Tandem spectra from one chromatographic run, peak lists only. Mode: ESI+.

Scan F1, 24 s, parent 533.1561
362.097=1000
191.039=474
353.092=442
272.068=406
263.060=307
281.071=266
200.044=264
344.087=177
321.050=176
279.038=151
182.035=135
363.101=95
261.029=84
332.087=62
251.062=54
209.050=43
381.067=41
161.026=37

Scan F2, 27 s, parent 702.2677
362.097=1000
163.060=437
365.105=413
353.093=182
145.050=174
325.112=153
272.066=88
281.070=87
363.102=71
343.122=47
344.091=46
127.040=42
164.064=31
533.153=29
263.064=28
326.117=27

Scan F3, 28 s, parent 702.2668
362.097=1000
365.106=470
163.061=376
325.112=184
145.049=161
353.091=119
272.066=62
127.039=53
191.037=46
281.074=43
343.123=43
344.090=43
263.057=43
363.096=42
164.064=29
200.044=26
326.115=26
354.090=22

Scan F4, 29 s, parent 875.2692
362.096=1000
533.153=111
363.098=78
533.659=54
353.092=29
364.096=27
534.159=26
272.068=25
281.072=20

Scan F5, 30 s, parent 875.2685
362.097=1000
533.149=125
533.657=78
363.106=64
353.095=43

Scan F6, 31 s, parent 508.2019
365.105=1000
120.080=901
166.087=675
264.066=162
366.109=122
163.058=109
191.038=107
167.089=105
273.071=99
145.049=99
435.120=92
149.059=77
131.053=64
182.033=54
321.050=52
347.095=48
281.066=46
337.092=44

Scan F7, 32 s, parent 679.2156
365.106=1000
366.109=127
362.095=102
622.029=96
435.123=73
337.107=60
264.067=57
508.154=47
367.110=36
163.063=32
338.106=24
191.036=23
353.087=22

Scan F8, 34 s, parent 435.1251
279.039=1000
365.107=508
261.029=280
264.071=221
177.014=195
362.092=191
255.060=183
237.028=175
219.018=163
321.054=150
155.030=142
191.038=132
277.000=132
134.996=130
366.107=127
201.009=127
200.046=121
182.030=116

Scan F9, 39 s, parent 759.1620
483.102=1000
279.039=788
321.047=525
603.147=505
435.060=465
417.047=459
484.103=184
297.052=145
604.166=137
419.049=121
418.059=108
437.056=104
364.981=100
365.105=89
604.133=87
605.139=74
393.081=73
255.121=72

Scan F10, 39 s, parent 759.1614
483.102=1000
279.040=542
435.059=537
417.050=306
321.050=292
261.028=281
603.142=278
437.052=177
393.071=173
365.103=152
484.114=150
436.067=105
325.115=100
280.046=92
322.066=91
204.082=80
604.151=77
483.180=64

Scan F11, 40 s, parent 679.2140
365.107=1000
366.110=126
435.131=112
337.104=98
362.096=55
264.070=50
338.109=37
367.117=34
622.041=27
325.065=24
336.077=24
332.080=21
144.068=21
363.109=21

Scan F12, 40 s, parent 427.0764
279.042=1000
261.030=339
170.997=186
237.026=165
297.051=132
201.007=120
365.104=111
177.006=107
366.109=98
98.977=92
180.019=91
353.095=89
185.017=86
200.046=85
189.005=76
321.045=76
158.993=69
161.030=69

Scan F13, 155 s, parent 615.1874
337.107=1000
338.107=220
301.075=171
302.077=39
339.110=32
455.270=24
184.986=21

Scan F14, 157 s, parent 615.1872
337.106=1000
301.073=183
338.110=178
302.083=34
255.972=31
606.481=29
578.104=28
339.107=28
467.527=23
303.013=22

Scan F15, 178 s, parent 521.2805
136.076=1000
237.123=944
235.113=350
175.118=254
169.098=250
383.206=211
174.091=179
207.116=173
238.129=158
249.089=153
239.150=151
306.160=135
490.304=129
141.100=124
384.211=123
137.077=114
380.741=109
400.231=103

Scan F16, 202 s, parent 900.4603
371.229=1000
240.134=616
116.072=448
900.453=444
183.148=333
871.942=329
556.274=313
441.207=290
370.168=287
187.107=279
871.689=279
872.195=238
353.215=234
211.142=229
258.145=229
413.215=216
871.439=210
129.104=209

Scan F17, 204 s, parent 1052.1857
366.138=1000
204.089=618
168.067=291
138.057=217
407.172=148
186.077=121
205.094=101
854.401=92
666.355=87
84.047=76
948.493=76
578.297=70
569.210=68
354.192=66
800.897=62
173.080=61
199.148=61
815.128=58

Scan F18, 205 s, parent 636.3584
420.227=1000
183.149=701
110.072=572
588.348=405
420.727=387
294.180=384
252.110=336
448.231=305
208.106=302
363.211=293
181.098=267
392.229=261
205.118=257
627.352=253
468.757=246
379.172=237
393.214=233
169.133=232

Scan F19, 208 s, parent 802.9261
345.176=1000
226.119=554
346.179=162
248.125=111
231.098=101
327.165=98
198.126=95
183.148=94
436.259=91
328.151=82
377.220=78
470.240=77
230.113=74
115.088=71
227.122=70
339.204=68
581.276=60
709.341=58

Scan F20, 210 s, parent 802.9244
345.175=1000
226.120=805
198.123=227
339.202=201
115.089=179
346.179=170
470.255=141
248.124=119
555.309=108
129.066=103
327.166=93
436.257=93
227.123=91
129.103=90
322.177=87
709.333=84
599.304=82
328.156=77

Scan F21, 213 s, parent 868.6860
183.148=1000
215.139=787
298.177=587
211.144=520
808.152=432
243.131=385
116.069=352
556.268=269
807.663=245
807.908=225
280.168=217
413.211=198
423.202=195
313.158=184
187.106=172
783.389=159
257.122=153
216.140=148

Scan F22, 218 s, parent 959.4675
286.176=1000
183.148=217
211.145=214
287.179=137
189.123=55
212.145=52
858.904=51
385.245=49
143.118=46
858.394=34
859.159=30
184.154=28
826.360=24
826.128=23
859.391=21
673.313=20

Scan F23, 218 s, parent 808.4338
691.348=1000
578.272=638
729.400=574
476.237=534
136.077=519
197.127=518
169.134=505
252.111=501
572.329=493
280.165=488
183.150=483
427.713=433
365.207=404
205.117=400
448.230=373
230.115=347
211.146=338
525.774=321

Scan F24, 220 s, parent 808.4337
280.165=1000
691.349=940
183.149=939
205.119=741
476.237=727
578.269=727
729.400=669
136.076=609
448.230=608
282.179=582
230.111=535
332.182=489
211.144=485
252.109=458
413.730=432
298.175=429
427.714=411
197.127=394

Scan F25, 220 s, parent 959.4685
286.175=1000
287.182=308
211.145=234
183.153=153
858.904=104
274.092=96
147.073=82
881.186=77
762.791=77
332.153=75
184.144=70
666.767=70
673.319=70
770.082=62
839.336=61
859.396=57
136.076=56
673.630=56

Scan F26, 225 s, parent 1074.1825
286.177=1000
211.144=190
183.149=157
287.179=126
940.096=104
979.451=93
189.122=88
204.088=79
979.128=72
385.248=44
980.484=38
946.124=37
366.133=36
813.034=33
244.085=27
940.437=27
978.780=27
292.105=26

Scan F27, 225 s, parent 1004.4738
274.092=1000
292.104=395
204.086=372
366.139=293
186.077=253
332.146=232
138.052=212
144.064=178
838.492=148
126.053=137
1002.047=131
214.074=112
866.955=107
168.063=106
844.336=104
628.355=99
834.081=96
167.037=88

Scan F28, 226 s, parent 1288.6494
366.141=1000
168.063=769
204.088=515
138.056=401
186.074=255
367.145=122
205.091=98
368.143=94
139.061=85
126.054=67
569.302=66
845.420=66
372.145=66
783.416=63
570.240=62
1205.094=55
569.231=55
638.316=55

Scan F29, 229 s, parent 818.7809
199.144=1000
226.118=683
171.150=621
169.134=527
197.126=256
198.129=252
752.727=232
649.665=223
200.146=204
312.227=184
753.080=183
227.103=176
715.038=175
340.185=167
740.433=155
715.380=151
183.150=132
714.704=128

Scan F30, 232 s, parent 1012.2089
243.108=1000
372.150=912
485.235=776
763.409=750
522.794=562
426.234=528
598.321=460
735.906=452
735.406=413
169.133=400
701.379=372
567.289=370
523.293=366
197.129=345
316.187=344
764.416=343
644.835=329
782.909=328

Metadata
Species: Homo sapiens
Mass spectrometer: maXis
Method: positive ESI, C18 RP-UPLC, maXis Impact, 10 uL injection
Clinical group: healthy
Extract: methanol-water (4:1)
Material: breast milk
Repository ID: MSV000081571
